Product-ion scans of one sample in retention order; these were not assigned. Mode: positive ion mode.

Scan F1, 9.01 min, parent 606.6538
>33% at m/z 606.654.
8-33% at m/z 296.330, 323.330.
<8% at m/z 97.106, 267.267, 268.273, 324.337, 326.378, 352.387, 353.403, 356.385, 590.657, 591.654, 604.642.

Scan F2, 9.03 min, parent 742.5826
>33% at m/z 184.075, 276.268.
8-33% at m/z 259.241, 262.252, 277.273, 286.276, 382.329, 601.521, 602.523, 603.534.
<8% at m/z 260.245, 294.277, 544.512, 604.530.

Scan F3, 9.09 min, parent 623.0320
>33% at m/z 477.990, 540.007, 620.705, 623.035.
8-33% at m/z 289.942, 331.953, 393.970, 413.975, 415.972, 455.988, 475.992, 541.010, 558.014.
<8% at m/z 353.958.

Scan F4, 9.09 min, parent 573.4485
>33% at m/z 573.446.
<8% at m/z 105.007, 121.102, 137.103, 169.138, 184.093, 186.058, 203.176, 235.189, 319.223, 326.377, 380.403, 516.454, 570.470.

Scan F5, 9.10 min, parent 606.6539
>33% at m/z 606.655.
8-33% at m/z 296.329.
<8% at m/z 267.271, 282.318, 284.328, 298.344, 300.325, 323.328, 324.330, 340.395, 352.389, 590.650, 591.668, 604.641.

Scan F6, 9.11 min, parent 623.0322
>33% at m/z 477.989, 540.005, 620.706, 623.032.
8-33% at m/z 289.943, 331.952, 351.957, 393.969, 413.976, 415.972, 455.988, 475.994, 541.006, 558.015.

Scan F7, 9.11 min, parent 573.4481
>33% at m/z 573.448.
<8% at m/z 109.106, 125.136, 145.106, 163.151, 270.320, 295.233, 319.215, 320.234, 354.406, 419.223, 570.482, 570.581, 571.493.

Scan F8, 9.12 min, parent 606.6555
>33% at m/z 606.655.
8-33% at m/z 296.328.
<8% at m/z 262.250, 267.266, 268.269, 277.220, 297.336, 323.329, 324.327, 326.377, 340.392, 352.388, 590.664, 604.672.

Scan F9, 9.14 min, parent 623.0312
>33% at m/z 477.989, 540.005, 558.016, 620.706, 623.031.
8-33% at m/z 331.953, 351.961, 393.967, 413.976, 415.974, 455.987, 475.994, 541.011.
<8% at m/z 478.984.

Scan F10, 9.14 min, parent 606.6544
>33% at m/z 606.654.
8-33% at m/z 296.330, 352.391.
<8% at m/z 267.269, 277.214, 284.329, 313.271, 323.328, 324.325, 340.398, 354.370, 590.660, 603.529, 604.651.

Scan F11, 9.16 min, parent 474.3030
>33% at m/z 210.059.
8-33% at m/z 211.063, 474.301.
<8% at m/z 120.059, 121.107, 138.060, 167.076, 181.128, 192.045, 212.033, 212.065, 251.052, 265.247, 471.401.

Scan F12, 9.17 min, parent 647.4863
>33% at m/z 335.219, 335.262, 407.280, 519.366, 520.366, 559.387, 608.492.
8-33% at m/z 198.046, 223.125, 392.269, 412.354, 433.299, 467.368, 507.367.

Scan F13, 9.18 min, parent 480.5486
>33% at m/z 480.548.
8-33% at m/z 328.358.
<8% at m/z 167.075, 213.063, 256.301, 310.345, 311.301, 312.366, 337.272, 352.394, 356.392, 478.398, 478.484, 478.526.

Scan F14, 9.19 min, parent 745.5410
>33% at m/z 184.076, 709.560, 745.538.
8-33% at m/z 603.526, 710.567.
<8% at m/z 109.111, 185.077, 239.151, 307.263, 601.519, 602.525, 604.543, 711.553, 743.554.

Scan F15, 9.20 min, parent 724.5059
>33% at m/z 206.190, 337.273, 339.287, 495.264, 511.260, 549.313, 567.324, 605.376, 606.380, 623.385, 661.439, 662.446, 679.447, 680.447.

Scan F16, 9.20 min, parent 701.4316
>33% at m/z 701.430.
8-33% at m/z 184.074, 699.542.
<8% at m/z 134.030, 185.081, 208.192, 313.264, 337.274, 339.293, 353.195, 561.523, 665.535, 666.535, 699.461.

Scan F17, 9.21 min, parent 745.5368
>33% at m/z 184.075, 709.562, 710.560, 745.537.
8-33% at m/z 185.077, 603.539, 711.558.
<8% at m/z 164.013, 265.250, 427.299, 429.321, 604.542, 605.553, 743.567.

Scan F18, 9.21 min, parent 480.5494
>33% at m/z 480.547.
8-33% at m/z 328.358.
<8% at m/z 142.127, 174.150, 213.070, 214.071, 228.261, 256.304, 282.280, 284.344, 311.299, 329.369, 356.390, 478.536.

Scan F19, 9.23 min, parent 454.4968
>33% at m/z 300.325, 452.519.
8-33% at m/z 282.318, 301.328.
<8% at m/z 187.039, 283.324, 284.322, 302.335, 338.372, 400.409.

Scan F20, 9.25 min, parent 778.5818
>33% at m/z 778.580.
<8% at m/z 146.985, 184.074, 348.291, 496.323, 575.507, 598.512, 774.616, 775.619, 776.629.

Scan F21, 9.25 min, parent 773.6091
>33% at m/z 773.613.
8-33% at m/z 184.075.
<8% at m/z 134.096, 177.111, 185.082, 186.079, 236.152, 474.370, 475.374, 733.510, 735.594, 770.607, 771.478, 771.613.

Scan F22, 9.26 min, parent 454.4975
>33% at m/z 300.325, 452.516.
8-33% at m/z 301.329.
<8% at m/z 187.037, 200.241, 282.315, 283.324, 338.380, 356.384.

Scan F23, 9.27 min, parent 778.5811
>33% at m/z 778.579.
<8% at m/z 146.984, 184.074, 185.081, 348.286, 349.295, 496.331, 597.482, 599.506, 603.528, 723.496, 774.615, 775.624, 776.631.

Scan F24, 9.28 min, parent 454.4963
>33% at m/z 300.325, 452.518.
8-33% at m/z 301.328.
<8% at m/z 282.313, 302.332, 338.368.

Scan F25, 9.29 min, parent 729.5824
>33% at m/z 184.075, 729.585.
8-33% at m/z 337.271.
<8% at m/z 95.091, 109.108, 121.106, 245.225, 294.314, 307.301, 338.278, 339.286, 392.292, 587.536, 589.522.

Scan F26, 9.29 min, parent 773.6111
>33% at m/z 184.075, 773.611.
<8% at m/z 167.987, 185.077, 186.080, 195.008, 475.379, 517.375, 751.593, 752.608, 769.665, 771.509, 771.568, 771.622.

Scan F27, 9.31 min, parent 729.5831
>33% at m/z 729.585.
8-33% at m/z 184.076, 337.273.
<8% at m/z 95.091, 119.091, 133.089, 294.316, 307.301, 338.276, 339.289, 392.292, 587.548, 588.539, 589.521.

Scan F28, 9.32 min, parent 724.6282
>33% at m/z 119.090, 133.090, 177.114, 337.276, 371.227.
8-33% at m/z 221.137, 283.176, 339.288, 372.232, 381.261, 511.262, 551.393, 721.532, 724.627.

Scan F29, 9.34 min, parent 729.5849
>33% at m/z 729.585.
8-33% at m/z 184.075, 337.273.
<8% at m/z 109.108, 119.091, 133.088, 177.114, 307.295, 338.279, 339.289, 392.289, 587.540, 588.545, 589.526.

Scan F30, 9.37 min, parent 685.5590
>33% at m/z 685.558.
<8% at m/z 327.201, 328.196.

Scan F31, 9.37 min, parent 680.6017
>33% at m/z 133.090, 177.115, 327.199.
8-33% at m/z 239.148, 283.178, 328.203, 680.598.
<8% at m/z 131.093, 134.093, 195.128, 221.143, 329.205, 677.500, 678.722.

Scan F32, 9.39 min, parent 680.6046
>33% at m/z 133.089, 177.114, 327.201.
8-33% at m/z 221.140, 239.153, 283.175, 328.203, 680.613.
<8% at m/z 131.074, 178.114, 195.124, 329.208, 356.381, 678.710.

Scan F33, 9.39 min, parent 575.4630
>33% at m/z 575.465.
8-33% at m/z 270.318, 326.379.
<8% at m/z 99.126, 123.121, 267.270, 276.272, 278.288, 283.264, 296.215, 317.205, 321.234, 326.345, 573.449.

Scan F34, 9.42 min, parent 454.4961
>33% at m/z 300.325.
8-33% at m/z 282.314, 301.327, 452.517.
<8% at m/z 302.341.

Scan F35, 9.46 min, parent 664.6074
>33% at m/z 177.115, 283.177, 662.719, 664.609.
8-33% at m/z 133.092, 195.124, 239.148, 241.214, 284.177, 323.332, 340.365, 363.184, 622.024, 627.361.

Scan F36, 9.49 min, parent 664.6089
>33% at m/z 283.176, 662.717, 664.610.
8-33% at m/z 133.093, 195.122, 241.217, 323.341, 343.217, 622.029, 627.362.
<8% at m/z 338.375, 439.204, 646.722, 662.555.

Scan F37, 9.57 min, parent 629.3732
>33% at m/z 629.372.
<8% at m/z 97.108, 132.986, 133.101, 225.047, 285.011, 299.059, 359.026, 422.147, 590.656, 626.504, 626.688, 627.492, 627.529.

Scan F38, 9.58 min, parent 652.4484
>33% at m/z 495.265, 551.326.
8-33% at m/z 383.139, 439.199, 440.202, 496.270, 497.266, 552.326, 607.396, 608.396, 649.743.
<8% at m/z 553.335, 649.789, 650.740.

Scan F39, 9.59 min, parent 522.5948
>33% at m/z 522.594.
8-33% at m/z 194.191.
<8% at m/z 195.198, 206.194, 208.210, 212.200, 267.268, 268.298, 269.305, 270.314, 296.328, 328.367, 352.391, 520.586.

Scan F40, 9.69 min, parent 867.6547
>33% at m/z 867.653.
<8% at m/z 109.105, 146.983, 267.026, 269.248, 280.264, 282.277, 284.224, 307.265, 309.278, 313.206, 822.884, 829.716, 865.603.

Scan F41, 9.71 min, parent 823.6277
>33% at m/z 823.629.
<8% at m/z 110.108, 269.251, 307.260, 308.267, 309.269.

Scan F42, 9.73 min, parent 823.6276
>33% at m/z 823.627.
<8% at m/z 95.097, 133.090, 177.111, 269.253, 307.262, 308.262, 309.268.

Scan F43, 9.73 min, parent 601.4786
>33% at m/z 601.478.
8-33% at m/z 598.513.
<8% at m/z 100.117, 140.118, 149.134, 210.988, 282.274, 282.302, 285.339, 301.212, 309.287, 311.269, 427.245, 599.518.

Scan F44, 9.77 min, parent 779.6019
>33% at m/z 779.600.
<8% at m/z 146.985, 184.074, 307.263, 308.266, 309.269, 577.516, 597.488, 599.501, 721.473, 722.480, 723.494.

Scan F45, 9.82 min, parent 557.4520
>33% at m/z 557.454.
<8% at m/z 220.180, 263.163, 297.331, 341.268, 342.265, 354.404, 389.277, 459.394, 554.476, 554.545, 554.618, 555.489, 555.614.

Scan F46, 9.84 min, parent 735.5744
>33% at m/z 735.573.
<8% at m/z 184.075, 307.263, 308.264.

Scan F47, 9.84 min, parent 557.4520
>33% at m/z 557.452.
<8% at m/z 219.174, 270.308, 282.274, 296.328, 299.215, 341.264, 343.281, 394.404, 511.367, 520.572, 554.482, 554.615, 555.477.

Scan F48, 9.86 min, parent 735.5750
>33% at m/z 735.574.
<8% at m/z 184.074, 185.076, 269.246, 307.263, 308.265.

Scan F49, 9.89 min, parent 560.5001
>33% at m/z 560.500.
8-33% at m/z 284.332, 312.363.
<8% at m/z 199.147, 218.110, 248.204, 256.296, 270.320, 310.349, 338.378, 368.394, 557.451, 557.503, 558.441.

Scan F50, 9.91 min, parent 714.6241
>33% at m/z 307.262.
8-33% at m/z 184.078, 239.152, 308.267, 577.520, 714.617.
<8% at m/z 107.060, 109.102, 149.127, 239.239, 301.214, 331.253, 574.501, 711.550.

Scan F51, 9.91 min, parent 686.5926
>33% at m/z 307.262.
8-33% at m/z 308.266.
<8% at m/z 239.146, 309.268, 629.371.

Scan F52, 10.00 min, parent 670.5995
>33% at m/z 307.266.
8-33% at m/z 308.269, 667.733.
<8% at m/z 137.094, 181.199, 228.261, 239.173, 308.231, 485.374, 544.517, 558.299, 604.579, 622.029, 667.559.

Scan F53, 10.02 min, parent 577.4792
>33% at m/z 577.479.
<8% at m/z 267.263, 268.299, 270.316, 295.296, 300.325, 301.205, 310.355, 316.231, 323.202, 323.329, 324.357, 326.379, 338.377.

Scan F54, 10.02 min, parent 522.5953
>33% at m/z 522.594.
<8% at m/z 191.109, 239.239, 256.301, 267.266, 268.299, 270.313, 282.311, 284.328, 296.329, 328.352, 330.314, 506.566, 520.579.

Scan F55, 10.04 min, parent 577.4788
>33% at m/z 577.479.
<8% at m/z 267.269, 270.316, 271.322, 284.324, 296.327, 300.326, 301.215, 316.226, 323.194, 326.345, 326.376, 574.614, 575.414.

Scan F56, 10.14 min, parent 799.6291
>33% at m/z 799.630.
<8% at m/z 123.122, 184.076, 192.192, 229.175, 283.266, 284.260, 320.158, 338.138, 360.255, 534.306, 729.437, 779.613, 797.559.

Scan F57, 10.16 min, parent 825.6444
>33% at m/z 825.645.
<8% at m/z 137.131, 146.984, 162.954, 169.136, 188.148, 214.166, 309.275, 310.279, 823.669.

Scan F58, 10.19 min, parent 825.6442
>33% at m/z 825.643.
8-33% at m/z 309.280.
<8% at m/z 162.965, 163.099, 206.191, 283.181, 291.131, 310.280, 317.209, 486.350, 772.529.

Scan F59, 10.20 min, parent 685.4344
>33% at m/z 685.436.

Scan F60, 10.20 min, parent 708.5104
>33% at m/z 495.264, 551.327, 552.333, 607.390, 608.394, 663.452.
8-33% at m/z 439.200, 496.269, 553.334, 664.456.
<8% at m/z 440.205, 497.269, 609.397, 665.462.

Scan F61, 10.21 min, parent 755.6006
>33% at m/z 755.600.
8-33% at m/z 184.075.
<8% at m/z 97.081, 185.074, 283.259, 284.271, 285.272, 551.319, 589.540, 607.389, 614.540, 663.460, 685.429, 686.438.

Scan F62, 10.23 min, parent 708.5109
>33% at m/z 495.264, 551.327, 607.390, 663.453.
8-33% at m/z 439.202, 496.267, 552.330, 608.393, 664.456.
<8% at m/z 440.205, 497.270, 553.331, 609.397, 665.461.

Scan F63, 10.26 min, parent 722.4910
>33% at m/z 495.264, 551.328, 685.435.
8-33% at m/z 439.200, 496.267, 552.331, 607.390, 608.393, 663.454.
<8% at m/z 440.202, 497.272, 609.403, 664.455, 686.439.

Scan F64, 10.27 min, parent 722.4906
>33% at m/z 495.262, 685.433.
8-33% at m/z 496.267, 551.326, 552.330, 607.389, 608.392, 663.453.
<8% at m/z 439.201, 553.336, 664.457, 686.431.

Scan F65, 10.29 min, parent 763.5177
>33% at m/z 101.076, 102.133, 184.075.
8-33% at m/z 164.009, 625.516.
<8% at m/z 97.084, 98.075, 100.120, 102.079, 120.972, 185.078, 309.278, 551.330, 603.548.

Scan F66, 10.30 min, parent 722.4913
>33% at m/z 685.435.
8-33% at m/z 495.266, 551.327, 607.389.
<8% at m/z 439.202, 496.268, 552.331, 608.394, 663.452, 664.458, 686.440.

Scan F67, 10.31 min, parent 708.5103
>33% at m/z 495.265, 551.327, 552.330, 607.389, 663.452.
8-33% at m/z 439.202, 496.268, 608.393, 664.455.
<8% at m/z 440.204, 497.270, 553.333, 609.393, 665.463.

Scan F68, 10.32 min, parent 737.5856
>33% at m/z 737.591.
<8% at m/z 120.971, 164.012, 184.076, 283.257, 309.279, 310.285, 354.378, 372.368, 474.376, 599.494, 607.394, 608.392.

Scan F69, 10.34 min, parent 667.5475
>33% at m/z 667.548.
<8% at m/z 284.267, 383.134, 384.141, 439.205, 440.206, 495.265, 496.267, 497.276, 552.332, 553.337, 608.396, 664.733, 665.739.

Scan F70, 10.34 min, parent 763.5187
>33% at m/z 101.076, 102.133, 184.075.
8-33% at m/z 164.011, 185.079, 603.537, 625.519.
<8% at m/z 97.080, 120.971, 186.084, 441.239, 496.266, 625.436, 723.499.

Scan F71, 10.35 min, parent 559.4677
>33% at m/z 559.472.
<8% at m/z 149.099, 219.176, 222.047, 299.072, 307.306, 324.360, 340.387.

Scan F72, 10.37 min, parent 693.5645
>33% at m/z 693.565.
<8% at m/z 283.262, 284.265, 310.291, 328.352, 329.357, 357.395, 370.368, 452.363, 632.558, 690.625, 691.459, 691.618, 691.740.

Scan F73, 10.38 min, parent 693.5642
>33% at m/z 693.565.
<8% at m/z 283.261, 310.282, 311.282, 328.359, 525.379, 559.515.

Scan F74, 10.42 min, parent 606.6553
>33% at m/z 606.660.
8-33% at m/z 267.267, 296.329, 323.336, 352.394.
<8% at m/z 282.317, 284.331, 298.347, 340.384, 353.393, 356.386, 590.660, 591.671, 604.671.

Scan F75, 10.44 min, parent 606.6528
>33% at m/z 606.659.
8-33% at m/z 296.329.
<8% at m/z 267.272, 268.265, 282.314, 297.340, 300.329, 323.338, 338.369, 352.392, 353.390, 356.390, 604.500, 604.643.

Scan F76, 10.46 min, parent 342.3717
>33% at m/z 254.286, 255.283, 272.297, 340.394.
8-33% at m/z 142.161, 212.238, 256.294, 282.316, 310.356, 342.372.
<8% at m/z 114.135, 273.300, 298.343, 300.321.

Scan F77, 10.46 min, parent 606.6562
>33% at m/z 606.654.
8-33% at m/z 296.331, 323.329, 352.388.
<8% at m/z 267.269, 282.312, 284.327, 297.332, 324.334, 353.392, 356.394, 590.649, 604.638, 604.682.

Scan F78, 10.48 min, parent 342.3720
>33% at m/z 254.284, 272.294.
8-33% at m/z 240.268, 255.286, 256.301, 273.297, 282.315, 340.392.
<8% at m/z 128.147, 170.195, 198.215, 212.242, 273.272, 310.348.

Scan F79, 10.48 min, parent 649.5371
>33% at m/z 649.537.
<8% at m/z 283.264, 284.270, 309.278, 310.283, 311.287, 338.338, 340.394, 385.308, 481.336, 633.667, 646.723, 647.465, 647.719.

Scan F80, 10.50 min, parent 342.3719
>33% at m/z 254.283, 272.295.
8-33% at m/z 255.286, 256.295, 282.317, 310.347, 340.396.
<8% at m/z 97.108, 156.185, 212.236, 213.238, 240.268, 273.298, 283.330.

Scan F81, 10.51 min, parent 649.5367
>33% at m/z 649.536.
<8% at m/z 283.260, 284.294, 310.283, 328.350, 340.394, 646.719, 647.725.

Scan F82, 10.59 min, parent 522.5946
>33% at m/z 522.595.
<8% at m/z 109.105, 239.236, 267.269, 268.297, 270.319, 271.322, 296.328, 300.323, 352.357, 357.398, 370.371, 506.560, 520.580.

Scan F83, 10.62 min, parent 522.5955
>33% at m/z 522.594.
<8% at m/z 212.238, 239.237, 267.270, 268.298, 270.310, 284.328, 296.335, 352.352, 354.375, 370.365, 506.569, 520.535, 520.581.

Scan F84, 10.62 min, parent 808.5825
>33% at m/z 146.984, 625.514.
8-33% at m/z 184.074, 601.514, 602.526, 603.534, 623.497, 624.494, 626.524, 747.490, 748.487, 749.499, 806.570, 808.581.

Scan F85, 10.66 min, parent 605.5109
>33% at m/z 605.511.
<8% at m/z 296.333, 352.395, 437.320.

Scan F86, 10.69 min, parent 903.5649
>33% at m/z 519.240, 520.245, 606.285, 607.285, 903.569.
8-33% at m/z 460.223, 492.249, 521.251, 547.268, 548.279, 575.264, 593.279, 635.290, 886.564.

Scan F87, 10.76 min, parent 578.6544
>33% at m/z 578.654.
8-33% at m/z 268.300, 300.323, 576.638.
<8% at m/z 256.299, 270.317, 295.266, 295.300, 296.329, 323.324, 324.367, 326.375, 352.392, 562.632.

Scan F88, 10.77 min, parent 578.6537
>33% at m/z 578.657.
8-33% at m/z 300.327, 576.648.
<8% at m/z 267.266, 268.299, 270.316, 282.320, 284.326, 295.300, 296.327, 298.342, 312.363, 324.360, 326.375.

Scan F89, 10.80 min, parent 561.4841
>33% at m/z 561.484.
8-33% at m/z 559.512.
<8% at m/z 220.180, 235.203, 256.302, 263.242, 270.313, 284.331, 312.361, 313.370, 340.390, 547.580, 558.515, 559.466.

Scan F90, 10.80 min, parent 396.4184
>33% at m/z 396.415.
8-33% at m/z 394.441.
<8% at m/z 100.082, 161.023, 191.110, 378.416, 379.422.

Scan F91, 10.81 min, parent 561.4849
>33% at m/z 561.484.
<8% at m/z 256.298, 282.296, 284.331, 312.363, 338.373, 340.391, 559.374, 559.515.

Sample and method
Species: Trachymyrmex septentrionalis
Instrument: impact
Preparation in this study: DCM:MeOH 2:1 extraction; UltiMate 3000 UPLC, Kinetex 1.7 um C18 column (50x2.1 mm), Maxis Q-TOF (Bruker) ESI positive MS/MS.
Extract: dichloromethane-methanol 2:1
Treatment: control (PBS)
Study: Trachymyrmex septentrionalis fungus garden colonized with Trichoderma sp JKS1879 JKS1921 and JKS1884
